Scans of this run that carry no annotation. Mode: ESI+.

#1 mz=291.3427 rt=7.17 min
107.049[241]|121.099[279]|133.104[288]|137.100[222]|149.021[335]|
160.132[1000]|162.103[329]|163.111[257]|227.199[282]|249.146[291]|
251.201[395]|261.149[407]|273.214[373]|289.179[498]

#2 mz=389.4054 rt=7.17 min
93.067[84]|137.130[84]|149.027[135]|189.115[82]|223.127[84]|
263.171[106]|287.148[89]|308.308[98]|321.198[97]|344.693[91]|
345.212[91]|347.158[155]|365.187[98]|387.249[1000]

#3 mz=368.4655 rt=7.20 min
119.084[46]|125.094[45]|171.101[111]|223.136[66]|263.197[52]|
273.184[105]|291.195[1000]|292.197[265]|293.197[64]|333.243[85]|
365.163[78]

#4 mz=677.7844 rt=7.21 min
222.127[46]|226.944[42]|261.129[51]|315.136[43]|327.197[242]|
329.244[61]|331.188[53]|373.233[1000]|374.237[178]|377.269[43]|
391.233[42]|486.651[44]

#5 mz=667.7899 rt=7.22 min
317.209[220]|318.214[64]|373.234[1000]|374.237[247]|375.243[56]

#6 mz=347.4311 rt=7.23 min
107.084[59]|118.941[52]|145.097[56]|147.078[101]|154.074[50]|
181.087[59]|223.133[86]|257.135[50]|260.209[78]|273.189[124]|
291.197[1000]|304.235[53]|309.211[70]|333.238[94]

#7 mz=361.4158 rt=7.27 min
132.090[107]|171.932[97]|226.169[97]|235.132[343]|263.161[137]|
264.222[100]|274.189[119]|275.169[92]|293.208[1000]|294.210[271]|
315.199[139]|330.247[102]|359.259[159]|359.360[99]

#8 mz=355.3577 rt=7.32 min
113.077[338]|154.010[353]|189.165[391]|201.164[338]|207.171[413]|
211.060[391]|239.199[1000]|263.133[346]|286.199[376]|290.134[399]|
290.193[383]|293.210[413]|323.154[722]|353.202[436]

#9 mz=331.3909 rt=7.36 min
177.089[300]|205.020[294]|211.147[282]|259.201[288]|275.200[312]|
279.065[288]|290.196[823]|290.698[318]|295.154[288]|301.171[441]|
313.195[741]|314.213[282]|315.194[959]|319.187[1000]

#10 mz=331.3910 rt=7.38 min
182.090[294]|235.205[305]|245.190[305]|260.144[339]|289.177[988]|
290.178[390]|291.158[1000]|291.196[407]|292.172[305]|300.730[311]|
319.177[599]|328.225[305]|329.213[458]|329.246[717]

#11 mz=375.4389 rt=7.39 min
164.966[88]|222.041[202]|222.133[147]|268.013[101]|273.075[95]|
293.210[269]|294.211[88]|316.205[97]|331.188[130]|338.846[95]|
352.897[152]|355.221[103]|373.235[1000]|373.299[156]

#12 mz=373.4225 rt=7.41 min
134.020[128]|143.107[115]|149.089[115]|182.106[111]|190.980[130]|
193.119[308]|241.299[152]|242.051[128]|267.176[119]|279.188[139]|
293.208[1000]|294.208[226]|331.192[349]|371.152[141]

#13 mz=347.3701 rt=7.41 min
93.071[453]|105.072[367]|151.113[477]|153.019[430]|167.106[484]|
173.132[367]|207.176[359]|211.003[359]|281.206[359]|291.198[500]|
295.725[422]|305.246[398]|309.208[438]|333.245[1000]

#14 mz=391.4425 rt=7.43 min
137.068[101]|181.082[92]|237.151[130]|251.124[167]|263.166[181]|
275.159[144]|279.175[98]|293.173[1000]|293.207[210]|294.176[181]|
323.199[238]|324.199[98]|389.209[412]|389.264[293]

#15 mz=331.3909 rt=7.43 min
107.089[636]|131.044[541]|135.100[588]|149.092[541]|150.099[659]|
164.023[906]|177.087[1000]|179.109[541]|182.106[636]|190.003[565]|
244.835[600]|289.183[588]|291.204[600]|329.246[553]

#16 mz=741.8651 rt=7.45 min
275.162[129]|293.171[212]|323.188[123]|349.198[186]|373.235[1000]|
374.233[248]|389.208[302]|389.265[168]|390.217[127]|390.270[156]|
391.245[955]|392.251[219]|393.260[948]|394.266[381]

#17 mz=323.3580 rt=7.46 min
117.093[195]|133.100[181]|137.084[191]|163.116[177]|195.127[162]|
230.103[228]|244.213[202]|247.248[181]|265.109[155]|277.217[152]|
279.224[148]|283.151[170]|285.278[202]|321.240[1000]

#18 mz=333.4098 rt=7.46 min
177.089[45]|291.189[44]|317.177[93]|331.224[1000]|331.760[44]

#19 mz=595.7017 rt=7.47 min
177.096[55]|207.174[56]|227.097[57]|293.210[160]|302.212[71]|
317.178[1000]|318.180[219]|319.183[91]|323.194[326]|324.194[94]|
335.189[420]|336.194[110]|343.122[54]|592.521[55]

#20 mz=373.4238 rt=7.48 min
293.209[1000]|294.212[360]|331.191[431]

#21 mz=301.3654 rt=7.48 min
135.086[595]|151.111[608]|159.113[608]|165.165[649]|173.011[784]|
173.127[689]|175.146[622]|189.162[987]|199.169[635]|206.164[608]|
207.176[608]|240.231[1000]|255.146[595]|273.102[608]

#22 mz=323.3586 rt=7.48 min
105.066[107]|119.085[125]|133.100[114]|138.102[125]|163.116[123]|
182.122[137]|207.139[121]|224.166[112]|230.746[114]|261.213[118]|
278.224[134]|321.149[162]|321.199[221]|321.237[1000]

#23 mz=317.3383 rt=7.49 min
121.102[245]|133.099[134]|135.119[134]|142.064[89]|147.116[117]|
149.131[185]|163.141[99]|175.152[100]|259.209[154]|273.179[93]|
277.217[1000]|279.227[236]|315.150[97]|315.226[171]

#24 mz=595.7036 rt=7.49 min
143.980[48]|184.074[51]|261.114[92]|293.207[115]|317.178[1000]|
318.180[245]|319.178[65]|323.198[420]|324.198[123]|330.746[54]|
335.189[282]|336.198[78]|374.230[61]|593.363[59]

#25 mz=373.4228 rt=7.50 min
133.958[259]|154.129[259]|162.968[370]|195.182[259]|285.174[296]|
289.240[302]|293.208[1000]|294.219[513]|295.215[333]|310.220[302]|
331.178[386]|331.222[450]|365.692[291]|371.256[370]

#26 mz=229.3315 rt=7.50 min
95.085[392]|97.101[250]|103.075[717]|107.085[259]|117.090[1000]|
131.105[934]|133.116[236]|139.146[226]|141.965[288]|153.125[538]|
173.153[509]|173.176[245]|187.170[359]|210.194[250]

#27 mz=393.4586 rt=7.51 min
193.084[256]|237.144[243]|267.164[555]|275.159[194]|285.176[315]|
292.166[217]|293.172[1000]|294.174[601]|304.191[289]|308.188[197]|
313.167[315]|323.195[445]|391.217[182]|391.248[440]

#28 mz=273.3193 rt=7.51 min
91.056[193]|112.120[319]|123.116[199]|149.133[300]|163.145[218]|
165.163[392]|189.164[803]|190.166[212]|207.173[621]|208.177[193]|
212.208[381]|229.215[411]|230.219[1000]|239.199[219]

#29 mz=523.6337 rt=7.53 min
273.180[1000]|274.183[235]

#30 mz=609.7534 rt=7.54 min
273.179[518]|274.184[137]|359.255[1000]|360.258[264]|371.297[46]

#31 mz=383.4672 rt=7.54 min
107.010[676]|151.113[546]|155.033[1000]|248.190[395]|257.187[308]|
267.749[308]|285.173[492]|303.182[530]|304.192[303]|312.234[324]|
313.191[335]|335.255[843]|341.211[319]|380.801[308]

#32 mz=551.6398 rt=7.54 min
90.951[56]|267.173[72]|273.180[51]|282.125[140]|283.137[148]|
301.148[74]|320.158[69]|323.196[1000]|324.197[471]|510.328[54]|
529.354[74]|531.393[71]|546.354[86]|547.372[85]

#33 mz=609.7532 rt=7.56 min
267.159[43]|273.180[460]|274.184[70]|274.221[58]|329.167[40]|
359.255[1000]|360.259[261]|361.262[49]|371.301[68]|380.307[64]

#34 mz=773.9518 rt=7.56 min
221.150[59]|258.117[62]|273.180[1000]|274.183[184]|293.203[69]|
317.181[237]|318.184[63]|335.190[220]|336.198[125]|359.255[76]|
383.250[55]|385.236[55]|545.392[96]|771.493[143]

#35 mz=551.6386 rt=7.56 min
129.970[72]|190.096[64]|257.082[72]|282.129[100]|283.137[142]|
303.180[84]|304.199[73]|319.156[124]|323.195[1000]|324.158[69]|
324.197[328]|528.337[93]|529.359[79]|546.359[163]

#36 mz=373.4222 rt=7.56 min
123.962[641]|144.980[1000]|150.139[518]|152.973[491]|162.968[1000]|
205.040[544]|205.080[544]|245.110[474]|266.829[518]|291.127[719]|
313.126[500]|335.250[535]|363.816[509]|371.249[518]

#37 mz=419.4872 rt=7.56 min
133.102[261]|149.022[500]|207.100[250]|251.114[294]|261.143[244]|
277.143[244]|293.164[244]|317.168[1000]|355.220[255]|359.253[261]|
361.168[255]|361.213[311]|401.270[505]|417.262[856]

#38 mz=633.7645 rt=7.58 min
273.183[220]|274.178[91]|290.188[63]|293.209[103]|319.270[56]|
323.197[129]|329.253[52]|359.250[113]|360.257[157]|383.255[1000]|
384.260[306]|385.264[104]|403.156[52]|537.354[58]

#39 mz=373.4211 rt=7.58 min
103.956[241]|144.980[564]|162.990[250]|219.047[323]|255.236[267]|
257.197[237]|270.206[237]|293.208[1000]|295.219[263]|343.130[250]|
352.158[237]|357.171[241]|371.247[349]|371.376[241]

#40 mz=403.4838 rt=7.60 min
123.117[778]|147.122[746]|184.887[810]|207.145[730]|248.192[730]|
266.197[1000]|290.184[730]|335.302[730]|336.790[968]|343.125[810]|
381.815[762]|384.182[810]|387.241[794]|401.316[778]

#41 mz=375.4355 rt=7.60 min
107.085[402]|108.091[364]|143.086[447]|155.101[432]|173.100[409]|
179.109[447]|191.184[546]|301.209[1000]|318.250[371]|327.156[371]|
333.174[469]|333.204[371]|343.263[462]|373.230[606]

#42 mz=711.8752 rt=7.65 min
359.255[645]|360.258[194]|375.250[1000]|376.252[205]

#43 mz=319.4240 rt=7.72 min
105.073[174]|119.083[110]|121.099[129]|121.125[89]|149.133[113]|
163.151[97]|179.106[97]|181.119[103]|231.172[106]|259.205[129]|
275.195[106]|277.215[1000]|278.221[260]|279.232[95]

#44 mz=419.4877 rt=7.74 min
133.088[560]|149.024[506]|189.099[528]|237.151[1000]|265.115[560]|
315.158[769]|321.198[517]|343.188[517]|350.129[560]|359.264[626]|
360.196[560]|362.306[615]|377.195[593]|417.219[571]

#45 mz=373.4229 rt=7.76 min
133.060[195]|248.174[662]|275.196[254]|277.175[181]|288.203[187]|
289.176[845]|290.182[201]|293.209[336]|294.214[256]|317.207[205]|
329.208[666]|355.222[1000]|356.225[306]|357.237[276]

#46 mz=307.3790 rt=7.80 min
115.957[270]|187.109[244]|196.114[228]|214.855[228]|215.094[228]|
225.081[233]|249.187[280]|265.183[409]|267.176[233]|270.052[244]|
277.203[270]|305.117[290]|305.162[1000]|305.204[301]

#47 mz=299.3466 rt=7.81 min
109.100[598]|110.103[540]|119.093[678]|121.105[575]|150.133[609]|
159.118[598]|165.091[586]|175.150[609]|193.158[598]|200.141[563]|
219.213[540]|220.213[1000]|238.225[851]|257.257[874]

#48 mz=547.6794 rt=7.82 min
255.238[90]|293.179[876]|294.186[211]|295.184[84]|301.217[98]|
311.190[1000]|312.190[305]|329.201[193]|355.147[86]|356.171[100]|
474.271[83]|485.342[89]|529.367[87]|545.344[136]

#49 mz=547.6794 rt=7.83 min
287.161[117]|293.178[536]|294.183[90]|299.203[62]|311.188[1000]|
312.195[152]|313.193[57]|317.207[94]|329.199[179]|330.206[116]|
501.349[135]|502.359[64]|527.589[61]|545.361[62]

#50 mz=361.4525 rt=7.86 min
119.085[208]|137.101[121]|183.136[142]|197.127[117]|203.113[114]|
217.069[117]|233.146[174]|235.132[261]|235.171[119]|241.148[117]|
293.213[291]|315.180[126]|325.200[126]|359.256[1000]

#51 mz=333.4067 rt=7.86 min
97.971[684]|109.101[737]|114.052[605]|123.120[605]|137.094[684]|
202.108[592]|223.128[605]|276.261[671]|291.197[592]|293.176[881]|
293.205[921]|294.317[605]|298.204[698]|331.229[1000]

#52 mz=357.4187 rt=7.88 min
122.106[375]|133.100[296]|174.880[342]|177.924[296]|187.062[342]|
279.227[461]|285.181[296]|293.207[605]|299.192[1000]|329.200[368]|
333.223[296]|337.730[322]|340.221[296]|355.289[296]

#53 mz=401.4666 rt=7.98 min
158.963[314]|186.115[357]|203.179[393]|212.065[314]|249.223[414]|
261.150[314]|271.176[350]|275.029[350]|275.260[400]|284.278[364]|
322.238[350]|358.145[343]|378.202[643]|399.257[1000]

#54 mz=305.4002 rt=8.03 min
119.082[403]|133.099[426]|137.133[403]|149.131[415]|171.119[398]|
177.131[348]|177.166[636]|191.181[365]|203.144[387]|221.153[481]|
243.232[431]|249.178[387]|251.155[337]|287.237[1000]

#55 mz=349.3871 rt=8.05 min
95.084[600]|145.114[615]|171.119[800]|173.090[657]|189.129[615]|
207.194[643]|217.191[672]|253.072[729]|291.204[1000]|305.236[672]|
313.262[743]|323.073[629]|333.240[629]|347.267[814]

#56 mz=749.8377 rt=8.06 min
131.044[88]|206.862[83]|231.139[88]|371.218[137]|372.216[113]|
385.269[1000]|386.275[260]|387.277[102]|389.262[106]|409.262[106]|
648.402[92]|691.440[104]|746.396[106]|747.444[182]

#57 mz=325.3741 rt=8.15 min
75.052[672]|91.054[761]|133.098[925]|137.094[627]|173.017[746]|
189.009[821]|247.151[881]|264.236[955]|267.268[642]|282.195[1000]|
289.711[717]|299.192[911]|305.212[627]|319.209[821]

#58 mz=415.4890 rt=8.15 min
107.085[655]|135.082[571]|149.030[619]|195.138[679]|283.249[524]|
285.144[524]|285.169[512]|285.211[738]|287.133[595]|287.160[643]|
329.066[702]|337.275[655]|387.102[536]|413.268[1000]

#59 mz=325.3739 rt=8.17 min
90.974[672]|126.133[688]|151.148[902]|163.083[672]|163.106[803]|
214.141[770]|267.190[836]|271.126[836]|280.717[803]|281.193[803]|
281.241[902]|281.310[1000]|281.717[705]|287.203[737]

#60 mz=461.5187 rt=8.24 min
93.069[185]|123.117[185]|160.046[196]|181.122[185]|253.164[257]|
298.964[192]|324.097[189]|399.251[192]|401.263[1000]|402.263[657]|
403.274[226]|414.095[185]|459.293[362]|459.323[192]

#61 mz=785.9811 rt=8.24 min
147.040[93]|243.133[117]|269.155[94]|273.147[85]|277.134[93]|
301.177[127]|313.173[128]|385.278[124]|397.270[332]|415.280[1000]|
416.289[418]|417.289[88]|419.279[107]|427.241[122]

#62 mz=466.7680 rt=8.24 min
132.083[545]|135.000[522]|147.124[711]|270.082[533]|279.109[555]|
291.192[522]|303.272[555]|311.132[511]|313.165[511]|335.295[567]|
393.296[555]|425.240[522]|442.239[1000]|443.238[988]

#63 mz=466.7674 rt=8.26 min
135.049[612]|146.096[763]|181.048[650]|194.072[550]|239.298[587]|
243.127[562]|253.107[600]|267.131[625]|269.233[600]|301.166[575]|
353.317[575]|463.278[962]|464.165[600]|464.289[1000]

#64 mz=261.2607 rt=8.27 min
123.093[921]|162.946[1000]|230.161[974]|259.288[947]

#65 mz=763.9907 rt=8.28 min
60.093[61]|149.088[64]|193.084[73]|249.220[62]|263.160[414]|
264.161[124]|285.142[66]|290.185[64]|291.206[72]|393.297[1000]|
394.302[311]|406.960[72]|431.203[78]|604.461[68]

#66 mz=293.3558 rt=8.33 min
95.049[222]|142.119[198]|145.089[206]|149.021[395]|158.962[286]|
159.118[189]|160.132[1000]|171.093[194]|195.939[198]|200.865[189]|
226.953[310]|241.052[238]|243.002[226]|249.185[323]

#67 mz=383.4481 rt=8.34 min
173.095[790]|190.044[649]|205.083[824]|239.104[1000]|243.939[912]|
263.059[737]|308.204[614]|321.241[702]|327.202[614]|343.147[526]|
379.896[614]|381.238[596]|381.294[649]

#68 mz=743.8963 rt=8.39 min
174.141[76]|266.985[79]|275.031[74]|289.934[71]|318.232[76]|
321.241[82]|322.243[94]|341.210[85]|383.255[1000]|384.257[295]|
385.262[174]|449.196[74]|486.261[83]|604.382[79]

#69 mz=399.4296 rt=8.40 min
135.005[69]|149.000[69]|155.905[75]|157.002[69]|174.992[81]|
271.113[71]|281.143[90]|297.112[66]|321.240[1000]|322.244[188]|
325.161[88]|375.204[94]|377.206[81]|397.210[79]

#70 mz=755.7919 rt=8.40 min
156.990[75]|189.096[74]|295.164[66]|321.240[1000]|321.309[61]|
322.244[293]|323.256[63]|343.243[66]|359.249[78]|427.200[63]|
455.217[60]|456.338[65]|495.122[61]|513.152[86]

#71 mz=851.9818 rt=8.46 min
125.018[221]|178.061[259]|189.085[354]|209.080[1000]|231.098[221]|
261.111[380]|275.127[248]|303.267[212]|309.129[433]|375.180[313]|
409.189[215]|427.208[218]|499.365[248]|817.542[245]

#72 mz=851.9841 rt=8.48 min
189.088[397]|209.077[642]|262.110[374]|309.133[815]|310.135[484]|
328.164[342]|361.168[358]|371.175[378]|375.173[1000]|409.184[346]|
817.540[610]|818.541[452]|819.552[362]|849.530[402]

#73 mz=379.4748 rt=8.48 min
149.135[471]|175.959[451]|184.886[431]|263.140[1000]|281.151[490]|
295.011[431]|295.162[471]|298.287[471]|313.164[441]|321.229[686]|
321.257[471]|322.256[657]|336.182[480]|377.270[422]

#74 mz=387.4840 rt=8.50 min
103.060[172]|109.102[225]|153.134[189]|170.993[193]|183.035[196]|
228.041[172]|271.235[175]|321.239[1000]|322.241[460]|333.165[193]|
363.209[186]|365.134[179]|380.227[165]|385.289[354]

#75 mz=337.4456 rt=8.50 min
95.087[77]|127.104[75]|149.128[107]|151.114[100]|160.123[78]|
163.110[133]|173.131[85]|179.144[222]|187.150[81]|277.216[1000]|
278.219[118]|295.225[214]|296.230[118]|335.254[196]

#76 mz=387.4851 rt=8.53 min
123.112[194]|133.012[194]|173.125[248]|190.984[234]|257.109[203]|
259.209[230]|302.058[230]|321.240[1000]|322.242[212]|328.223[212]|
331.221[194]|352.984[189]|384.702[198]|385.263[293]

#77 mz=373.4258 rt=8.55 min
110.066[924]|156.137[755]|197.136[849]|256.235[868]|281.193[736]|
297.195[868]|305.000[981]|306.189[755]|315.225[1000]|316.234[811]|
316.662[962]|331.187[717]|331.260[755]|335.150[924]

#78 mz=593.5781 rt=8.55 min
293.207[495]|296.180[337]|315.195[289]|321.238[984]|401.356[326]|
461.232[500]|487.247[284]|491.243[400]|505.226[300]|518.229[389]|
533.254[931]|534.256[1000]|565.282[268]|590.423[300]

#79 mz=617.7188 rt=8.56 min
293.216[56]|321.241[1000]|322.247[216]|331.183[62]|347.206[53]|
418.297[57]|459.310[116]|460.310[69]|514.364[75]|522.210[49]|
539.250[50]|571.357[51]|584.415[47]|584.865[47]

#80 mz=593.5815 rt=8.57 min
293.204[102]|321.240[137]|447.217[135]|460.227[228]|461.230[204]|
473.231[103]|474.242[94]|487.240[93]|505.225[161]|533.255[1000]|
534.256[527]|535.262[99]|565.281[127]|576.269[95]

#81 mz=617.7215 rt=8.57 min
131.079[42]|223.131[59]|226.954[47]|275.190[43]|321.239[1000]|
322.242[251]|323.244[48]|450.833[43]|459.308[200]|460.319[42]|
513.350[66]|540.238[66]|573.383[42]|600.417[44]

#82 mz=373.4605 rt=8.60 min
140.177[875]|159.019[1000]|162.135[854]|165.086[812]|190.082[834]|
194.991[791]|213.086[938]|227.158[875]|293.205[959]|315.171[959]|
319.247[896]|321.209[834]|323.284[812]|371.236[834]

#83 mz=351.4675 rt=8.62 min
125.137[132]|173.132[132]|199.163[128]|199.189[125]|227.091[125]|
251.174[157]|275.276[123]|280.159[123]|291.195[267]|311.294[123]|
331.309[198]|333.274[260]|349.136[125]|349.180[1000]

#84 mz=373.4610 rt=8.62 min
129.067[793]|143.089[984]|201.165[825]|207.114[714]|255.197[666]|
268.264[762]|283.198[666]|293.249[666]|294.206[777]|313.216[682]|
315.243[619]|371.161[1000]|371.210[682]|371.241[571]

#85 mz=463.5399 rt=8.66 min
95.089[512]|128.065[817]|167.104[524]|231.954[634]|290.256[549]|
291.233[488]|314.192[427]|341.241[451]|361.958[512]|403.295[622]|
427.282[488]|453.325[427]|461.295[1000]

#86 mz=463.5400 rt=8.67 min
166.085[690]|215.104[662]|242.975[620]|269.011[563]|341.241[592]|
387.294[592]|394.218[634]|397.210[774]|404.279[718]|424.782[620]|
444.226[634]|454.257[620]|461.127[634]|461.289[1000]

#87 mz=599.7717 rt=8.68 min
178.097[106]|199.023[109]|211.151[98]|226.951[94]|235.214[98]|
301.214[343]|321.241[1000]|322.243[134]|325.198[121]|450.128[109]|
503.338[94]|513.386[106]|515.335[94]|595.395[104]

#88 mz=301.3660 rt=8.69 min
123.118[82]|133.102[70]|151.114[76]|165.163[144]|169.123[69]|
189.163[275]|207.175[344]|208.176[108]|225.183[102]|240.240[154]|
257.247[168]|258.250[1000]|259.250[140]|276.261[87]

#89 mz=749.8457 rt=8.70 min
165.100[141]|313.184[148]|323.199[289]|325.209[271]|341.208[234]|
371.221[1000]|372.219[338]|383.229[241]|401.232[667]|402.249[167]|
616.404[137]|657.407[139]|689.442[405]|690.441[317]

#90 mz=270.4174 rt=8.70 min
95.081[217]|119.085[232]|122.103[256]|137.098[261]|148.123[251]|
151.112[222]|189.165[1000]|190.164[360]|207.178[562]|233.228[212]|
239.199[335]|241.167[197]|250.106[291]|251.127[266]

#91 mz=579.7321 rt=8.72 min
301.211[1000]|302.214[239]

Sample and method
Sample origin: Cyanobacteria
Acquired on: maXis
Preparation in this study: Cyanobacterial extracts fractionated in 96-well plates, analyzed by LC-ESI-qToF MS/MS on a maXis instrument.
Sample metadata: method: LC-ESI-qToF MS/MS, maXis
Project: Cyanobacteria
